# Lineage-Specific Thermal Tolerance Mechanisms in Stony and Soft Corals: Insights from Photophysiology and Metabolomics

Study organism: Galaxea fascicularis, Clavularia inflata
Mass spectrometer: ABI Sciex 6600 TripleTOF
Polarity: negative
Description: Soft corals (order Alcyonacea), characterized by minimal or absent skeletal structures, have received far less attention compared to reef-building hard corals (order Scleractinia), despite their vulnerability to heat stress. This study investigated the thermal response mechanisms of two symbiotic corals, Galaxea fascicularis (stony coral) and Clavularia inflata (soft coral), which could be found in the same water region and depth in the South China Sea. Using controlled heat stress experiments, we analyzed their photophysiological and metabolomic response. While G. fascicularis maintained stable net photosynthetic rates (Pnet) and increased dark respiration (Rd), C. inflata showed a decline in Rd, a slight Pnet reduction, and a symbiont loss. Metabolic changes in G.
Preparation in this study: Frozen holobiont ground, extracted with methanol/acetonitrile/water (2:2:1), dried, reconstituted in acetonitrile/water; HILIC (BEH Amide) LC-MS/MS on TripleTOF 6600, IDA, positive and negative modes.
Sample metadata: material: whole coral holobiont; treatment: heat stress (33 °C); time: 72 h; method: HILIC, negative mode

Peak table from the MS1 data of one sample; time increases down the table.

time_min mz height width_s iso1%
9.72 232.924 1.8e4 12 -
9.72 292.890 1.2e4 11 21
9.72 310.901 4.3e3 7 -
9.72 233.924 3.2e3 9 -
9.72 286.912 3.0e3 11 -
9.72 234.921 2.8e3 63 -
9.76 560.874 3.7e3 16 -
9.76 196.994 3.6e3 13 -
9.77 396.862 3.2e3 4 -
9.77 208.934 3.1e3 13 -
9.80 396.864 4.1e3 19 24
9.88 335.901 3.4e3 19 -
9.92 272.883 9.5e3 60 23
9.92 195.905 4.6e3 81 -
9.94 336.898 1.8e4 23 -
9.95 300.968 3.5e3 20 -
9.98 358.879 4.4e3 18 -
10.00 560.873 3.0e3 22 -
10.06 440.871 3.4e3 23 -
10.23 258.921 1.6e4 54 -
10.25 339.926 1.5e4 50 -
10.25 380.905 4.1e3 17 -
10.32 257.925 4.7e3 45 -
10.32 343.898 3.7e3 35 -
10.32 380.903 3.6e3 14 30
10.32 259.921 3.1e3 26 -
10.32 260.918 2.4e3 8 -
10.33 357.937 2.8e3 28 -
10.35 338.930 3.3e3 28 -
10.36 232.924 2.8e3 27 -
10.36 280.902 2.6e3 21 -
10.37 340.926 3.2e3 30 -
10.37 300.967 3.0e3 15 -
10.60 60.993 1.3e4 54 -
10.66 188.939 2.5e3 22 -
11.13 258.920 3.7e3 16 -
11.13 227.201 2.3e3 19 -
11.19 249.758 2.9e3 7 -
11.32 96.960 1.0e4 1 -
11.35 305.817 2.3e3 6 -
11.53 249.759 2.6e3 8 -
11.78 284.266 4.2e3 20 -
